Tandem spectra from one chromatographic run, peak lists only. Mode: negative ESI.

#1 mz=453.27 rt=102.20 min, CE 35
407.39 37
408.37 100
435.13 3
436.21 5

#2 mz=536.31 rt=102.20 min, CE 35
201.07 11
245.97 11
268.95 13
281.06 15
283.01 31
325.41 15
352.03 15
385.46 11
407.32 8
429.07 11
443.88 11
458.22 12
461.54 8
468.46 28
478.43 23
480.70 10
490.03 9
492.64 20
493.38 28
498.27 14
500.16 15
507.20 29
517.69 41
518.92 100
519.54 33
520.35 22
521.56 62
536.34 8

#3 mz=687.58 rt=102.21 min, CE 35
611.31 2
641.75 100
643.55 2
651.34 3
669.67 3
670.37 2

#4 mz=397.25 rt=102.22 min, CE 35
130.97 3
185.13 3
195.18 3
203.99 3
217.14 3
235.19 2
245.18 16
253.45 2
283.55 7
309.34 3
312.40 3
317.31 4
321.39 4
322.19 6
325.38 78
333.36 3
335.41 23
343.37 100
344.99 2
351.49 25
353.27 42
355.83 5
361.12 8
369.23 4
373.51 2
377.05 12
379.32 23
382.32 4

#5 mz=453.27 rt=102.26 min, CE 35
407.37 20
408.36 100
435.63 4
436.40 3

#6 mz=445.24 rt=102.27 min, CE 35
169.11 7
244.36 7
301.94 14
306.52 10
335.51 6
343.70 16
345.47 11
347.23 23
354.46 9
355.93 9
357.70 10
358.33 13
359.48 8
371.52 11
373.18 11
381.06 99
383.18 6
384.32 14
388.20 14
399.68 28
400.40 11
401.40 100
407.46 37
408.38 46
409.36 53
413.51 14
426.62 20
427.44 20

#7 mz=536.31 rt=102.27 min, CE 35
184.10 26
247.12 12
258.32 14
291.41 17
352.42 27
366.80 12
404.36 15
409.33 13
422.35 33
435.31 18
436.23 41
447.47 18
468.19 22
474.17 23
490.35 12
491.83 100
492.56 53
494.22 16
498.02 18
499.26 26
500.44 42
516.46 16
517.54 37
518.40 65
519.80 48
520.94 82
521.64 71
531.12 17

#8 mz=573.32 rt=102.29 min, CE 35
519.51 100
527.46 2
528.92 3
555.56 4

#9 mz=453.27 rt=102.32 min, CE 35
407.34 100
409.35 2
435.06 5

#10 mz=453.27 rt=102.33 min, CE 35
407.33 17
408.36 100
410.20 3
436.14 3

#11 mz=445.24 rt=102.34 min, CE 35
269.68 3
277.13 3
289.21 6
297.65 5
330.10 4
335.07 6
353.29 10
355.11 9
360.37 7
373.42 7
381.14 100
382.51 3
387.44 6
389.43 14
393.15 4
399.38 5
400.50 16
401.36 40
407.34 19
408.36 21
409.56 17
413.61 14
423.27 4
426.76 6
427.50 18
429.33 3
439.38 7
441.51 5

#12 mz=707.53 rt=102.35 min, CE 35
299.42 100
381.61 6
461.24 3
495.96 5
537.46 4
554.95 4
598.00 4
603.98 4
615.24 3
617.56 5
618.33 6
620.21 6
623.42 3
627.51 5
633.95 6
645.17 13
649.87 5
651.65 4
653.59 39
661.07 8
661.74 5
663.44 10
664.42 6
669.59 4
671.26 7
688.72 17
689.79 23
690.51 10

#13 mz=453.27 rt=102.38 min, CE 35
407.37 100
435.23 3

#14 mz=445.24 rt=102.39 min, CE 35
231.17 6
235.08 7
290.23 5
329.41 6
331.34 5
339.20 5
344.26 9
354.55 7
355.57 5
369.33 6
381.14 100
382.51 4
383.62 6
387.25 5
388.60 9
389.54 4
391.26 9
398.72 7
401.26 67
402.29 4
407.41 35
408.42 9
409.34 17
413.25 4
426.76 9
427.48 32
438.36 6
438.96 10

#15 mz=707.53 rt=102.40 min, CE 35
255.39 4
299.40 100
359.32 8
407.72 7
436.60 9
451.33 4
475.60 6
479.10 10
513.47 6
535.52 4
579.12 9
602.88 9
605.57 4
632.70 4
644.83 8
651.40 4
653.50 42
660.62 5
661.59 4
663.30 15
663.96 7
670.90 8
671.52 6
675.44 4
679.94 8
689.82 38
690.78 10
707.32 3

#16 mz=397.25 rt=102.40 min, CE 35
167.13 6
233.24 5
236.88 3
241.42 7
245.22 20
271.38 8
273.24 6
286.65 4
297.42 9
321.36 4
323.65 4
325.34 100
327.21 3
335.43 7
339.39 9
343.42 39
350.41 5
351.36 15
353.35 19
354.32 4
355.20 8
359.23 11
361.02 4
365.26 4
369.50 8
377.40 18
378.40 4
379.28 51

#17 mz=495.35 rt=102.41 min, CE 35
221.19 2
231.24 3
313.56 3
367.36 4
377.73 5
407.38 11
417.60 2
423.40 7
431.10 100
433.65 11
449.50 10
451.12 10
451.76 10
457.29 3
459.49 5
460.35 3
461.10 4
468.13 3
476.61 4
477.40 30
478.48 12
479.36 19
480.25 7

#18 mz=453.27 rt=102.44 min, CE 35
407.32 100
435.05 4

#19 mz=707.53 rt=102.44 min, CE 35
299.26 100
352.39 4
407.37 5
453.58 4
455.26 5
483.27 6
521.72 7
578.80 6
589.39 11
605.95 6
619.28 4
622.93 10
623.83 4
631.66 4
633.20 4
643.83 4
644.66 7
645.59 5
647.10 7
648.47 5
653.51 36
661.15 5
663.40 18
669.40 13
673.79 5
677.49 4
689.67 11
692.67 5

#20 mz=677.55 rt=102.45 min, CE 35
311.32 2
313.21 4
353.45 4
370.57 2
387.19 4
477.59 3
505.51 3
550.29 4
558.50 4
593.20 48
602.20 4
605.30 2
613.18 100
615.81 17
617.71 5
623.38 4
631.26 6
631.98 2
633.08 2
633.74 9
645.53 4
659.52 16
660.70 3

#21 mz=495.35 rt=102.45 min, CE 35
286.48 2
297.27 3
345.16 2
355.01 3
381.76 2
396.32 3
407.45 2
421.57 3
431.05 100
433.38 9
437.62 4
449.34 6
450.51 6
451.44 9
452.21 2
455.60 2
463.33 2
467.28 6
476.24 6
477.41 40
478.61 10
479.35 19
480.21 9

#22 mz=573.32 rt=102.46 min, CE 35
519.46 100
527.28 2
529.33 3
555.52 5

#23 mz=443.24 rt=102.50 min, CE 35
154.88 5
169.06 7
209.28 11
218.96 6
237.45 5
259.23 10
260.21 6
283.33 6
291.23 8
337.38 7
353.30 15
355.11 10
369.46 5
371.31 8
379.62 7
381.42 5
387.57 36
389.56 6
397.21 21
398.40 8
399.33 20
406.05 6
407.37 100
409.61 27
424.71 44
425.52 13
426.40 6
437.17 11

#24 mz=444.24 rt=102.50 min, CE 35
287.10 16
316.29 21
339.10 22
345.26 17
354.25 13
355.16 26
357.21 13
381.36 26
384.43 27
387.54 45
388.62 25
389.46 12
398.22 17
399.38 83
400.45 52
401.62 18
407.40 100
408.29 90
410.28 11
411.24 30
415.55 40
416.42 11
425.44 58
426.32 25
427.27 21
429.22 16
437.28 11
439.16 14

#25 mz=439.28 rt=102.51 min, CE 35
259.12 4
287.14 5
295.45 4
298.30 9
309.16 4
311.57 4
321.21 5
323.01 7
327.28 12
339.56 7
349.26 5
351.28 7
353.38 8
359.24 4
367.31 12
370.33 7
377.47 18
382.28 9
385.52 7
387.33 7
393.65 6
395.33 23
403.21 13
409.44 8
419.48 6
420.85 21
421.48 100
422.36 12

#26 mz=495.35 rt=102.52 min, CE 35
240.81 4
281.38 5
283.06 2
307.40 3
395.18 2
411.51 3
421.71 4
431.10 100
432.95 4
433.67 11
439.58 2
449.45 7
450.60 8
451.45 14
459.61 9
465.56 2
467.25 5
476.45 17
477.43 80
478.41 14
479.29 16
480.30 14
495.38 10

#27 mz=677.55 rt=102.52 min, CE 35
269.29 3
351.21 4
407.15 5
421.47 3
438.36 3
449.26 5
470.56 6
483.23 3
525.64 3
575.48 3
588.21 4
588.96 3
591.67 7
593.15 65
597.63 3
601.57 3
613.13 100
615.66 13
623.48 5
631.02 5
631.89 6
632.75 12
633.67 18
639.27 6
641.33 8
645.66 8
649.77 3
659.73 33

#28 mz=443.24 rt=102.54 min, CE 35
146.85 5
212.98 8
243.00 7
256.45 6
271.24 5
293.00 5
329.35 13
337.14 9
339.19 6
343.30 6
353.29 19
355.31 9
379.55 5
381.05 11
382.82 19
387.51 20
389.59 6
396.53 5
397.70 19
398.33 10
399.40 51
401.42 6
405.30 7
407.31 100
415.51 12
424.36 27
425.32 52
437.40 8

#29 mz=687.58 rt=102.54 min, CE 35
641.74 100
643.48 3
669.19 3

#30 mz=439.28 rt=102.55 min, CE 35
227.33 3
253.34 7
256.31 3
271.29 4
298.25 3
311.44 4
327.27 5
328.27 3
337.36 3
341.37 3
350.73 5
363.06 5
367.55 3
377.45 7
379.40 11
383.35 4
389.38 3
393.47 6
395.17 20
403.41 5
404.11 3
405.31 4
409.51 14
410.52 9
411.33 7
420.30 14
421.39 100
422.28 11

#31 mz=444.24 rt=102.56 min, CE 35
147.09 11
261.32 15
284.33 11
344.62 17
345.33 17
353.39 14
354.15 23
357.41 17
365.38 17
373.32 11
381.08 30
384.28 17
385.45 13
387.36 86
388.37 11
389.47 26
397.55 23
399.45 81
400.41 52
401.67 28
407.42 36
408.38 33
416.28 11
425.64 100
426.47 29
427.47 11
428.38 11
429.31 27

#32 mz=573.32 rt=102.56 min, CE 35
519.44 100
529.27 3
555.61 5

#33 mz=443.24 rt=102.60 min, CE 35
213.41 24
273.27 24
275.06 20
291.45 22
303.40 25
335.54 22
339.12 17
353.49 38
355.28 17
369.56 28
380.53 17
381.40 35
382.69 21
385.30 36
387.43 87
388.36 47
397.05 17
398.66 52
399.42 97
400.45 22
401.47 30
407.24 100
407.84 17
415.46 37
424.46 64
425.44 75
428.42 16
443.40 18

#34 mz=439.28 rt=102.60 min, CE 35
211.05 6
279.03 9
297.21 4
310.26 4
311.16 5
327.28 12
331.13 4
341.27 6
347.50 6
355.17 9
367.45 15
375.26 15
377.45 6
378.42 4
379.66 5
393.45 8
394.41 4
395.38 16
400.96 10
403.49 11
409.61 15
410.66 8
411.68 19
412.40 10
419.80 4
420.71 25
421.43 100
422.44 7

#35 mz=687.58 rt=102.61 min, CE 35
641.69 100
643.57 4

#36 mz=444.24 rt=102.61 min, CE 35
178.95 14
187.24 13
240.46 9
248.96 12
253.22 11
334.36 11
347.25 9
354.47 11
355.28 10
357.39 14
367.63 12
370.12 19
371.36 16
376.35 12
384.11 9
387.44 100
388.40 27
390.29 13
397.29 11
399.32 67
400.57 33
407.22 24
408.42 27
415.47 18
425.33 63
426.48 42
429.28 25
437.31 13

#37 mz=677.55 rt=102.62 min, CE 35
299.46 4
327.17 4
332.94 6
361.17 4
381.30 12
382.03 6
453.63 5
455.39 4
464.15 7
470.53 16
479.33 5
483.57 5
509.36 8
541.55 12
587.32 5
593.12 82
600.57 5
605.16 6
613.13 100
615.90 18
617.57 15
631.74 13
633.28 23
633.97 4
641.85 10
645.51 7
649.54 7
659.76 68

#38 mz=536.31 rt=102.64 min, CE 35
198.48 15
243.08 12
244.96 43
287.00 11
294.47 14
301.32 17
321.30 12
381.33 12
398.70 20
400.83 14
438.90 16
447.74 15
472.47 25
474.34 22
475.39 13
478.75 12
479.38 10
490.30 16
492.06 10
497.16 16
498.29 59
499.76 12
509.46 16
517.24 69
518.35 96
519.52 45
520.87 38
521.60 100

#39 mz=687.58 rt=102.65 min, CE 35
641.69 100
651.65 2
669.36 3
670.32 2

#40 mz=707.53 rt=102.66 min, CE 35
299.41 100
300.35 39
359.20 9
377.28 5
378.52 5
436.45 6
446.96 7
455.21 6
456.67 5
510.19 8
524.31 6
539.87 10
605.20 5
606.55 7
624.61 9
634.30 6
647.84 7
649.87 11
654.56 66
661.94 13
664.28 13
665.37 5
672.22 13
679.18 9
689.77 47
690.71 36
693.04 10
693.81 7

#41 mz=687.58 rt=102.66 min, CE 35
375.05 2
541.51 6
556.51 2
581.08 4
598.70 2
629.39 3
641.87 15
642.81 100
644.25 8
645.62 3
656.64 3
670.56 5
672.00 4

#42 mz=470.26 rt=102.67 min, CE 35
255.37 3
301.13 3
341.22 9
351.85 3
354.24 3
365.50 4
382.55 3
395.55 9
398.59 3
407.54 14
410.03 8
416.37 2
423.46 3
424.63 10
425.88 57
426.50 97
434.51 3
437.61 3
438.58 2
439.81 3
443.58 3
449.39 9
451.47 100
452.30 67
453.44 23
454.42 7
455.36 11

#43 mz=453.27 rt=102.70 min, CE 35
407.58 17
408.37 100
436.18 5

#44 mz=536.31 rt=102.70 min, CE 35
214.12 34
283.17 17
293.34 14
309.20 19
383.73 18
410.37 14
424.27 25
436.53 14
451.59 17
452.58 21
456.57 18
467.46 21
468.37 59
473.57 49
479.89 17
490.15 23
491.50 20
492.58 22
498.09 15
499.48 27
506.30 12
515.75 14
517.84 53
518.56 54
519.29 24
520.40 100
521.40 95
528.48 23

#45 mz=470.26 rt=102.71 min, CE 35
201.08 3
215.30 7
325.11 3
328.19 3
341.30 4
343.36 2
359.12 3
384.53 3
385.43 3
395.50 5
398.17 6
407.48 6
408.35 5
410.48 3
423.65 7
425.44 7
426.33 100
433.56 3
434.33 3
439.61 2
441.62 4
442.25 4
450.49 4
451.34 65
452.33 61
453.31 10
454.29 2
467.35 2

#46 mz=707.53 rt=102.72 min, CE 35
299.30 100
300.43 58
378.29 8
427.54 7
449.65 4
452.22 11
469.71 7
470.31 5
473.43 4
482.32 6
574.87 5
607.57 4
624.37 11
645.73 13
646.99 16
652.63 6
654.78 20
658.70 5
661.71 6
662.72 10
664.61 14
665.58 12
670.43 4
672.13 30
687.90 7
689.67 39
690.51 27
691.47 8

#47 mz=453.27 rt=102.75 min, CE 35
407.56 34
408.35 100
435.29 2
436.26 5

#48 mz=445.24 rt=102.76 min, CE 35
208.90 4
231.26 4
259.05 5
326.76 6
333.39 14
353.30 8
359.69 13
371.19 4
373.42 8
381.04 100
383.42 3
384.49 4
388.45 7
389.68 5
399.30 11
400.35 4
401.38 45
407.16 21
408.18 13
409.41 15
413.30 12
416.36 7
417.81 7
426.40 6
427.30 23
439.23 9
441.20 6
445.38 4

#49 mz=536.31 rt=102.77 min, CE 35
160.10 12
244.93 26
267.16 14
271.26 18
343.89 10
352.18 11
355.18 18
369.26 11
382.41 32
393.13 28
412.18 12
468.55 11
472.59 15
477.74 13
491.48 43
492.96 35
494.49 18
498.37 15
499.31 18
500.28 13
501.26 24
506.14 14
517.46 10
518.57 100
519.41 54
520.78 31
521.58 72
536.49 21

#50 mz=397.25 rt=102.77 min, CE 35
283.08 3
291.53 3
309.56 2
325.43 100
335.29 14
339.33 4
341.24 2
343.40 69
351.46 7
353.31 42
355.17 4
359.21 3
361.23 10
370.02 4
377.23 6
379.26 15

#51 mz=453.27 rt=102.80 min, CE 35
407.34 100
435.11 4

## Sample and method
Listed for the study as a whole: Petroselinum crispum, blank sample
Acquired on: LTQ-FT (Thermo Fisher Scientific)
This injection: tissue: root; cultivar: Paramount; treatment: cultivation shelf grown
Data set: LC-MS analysis of parsley
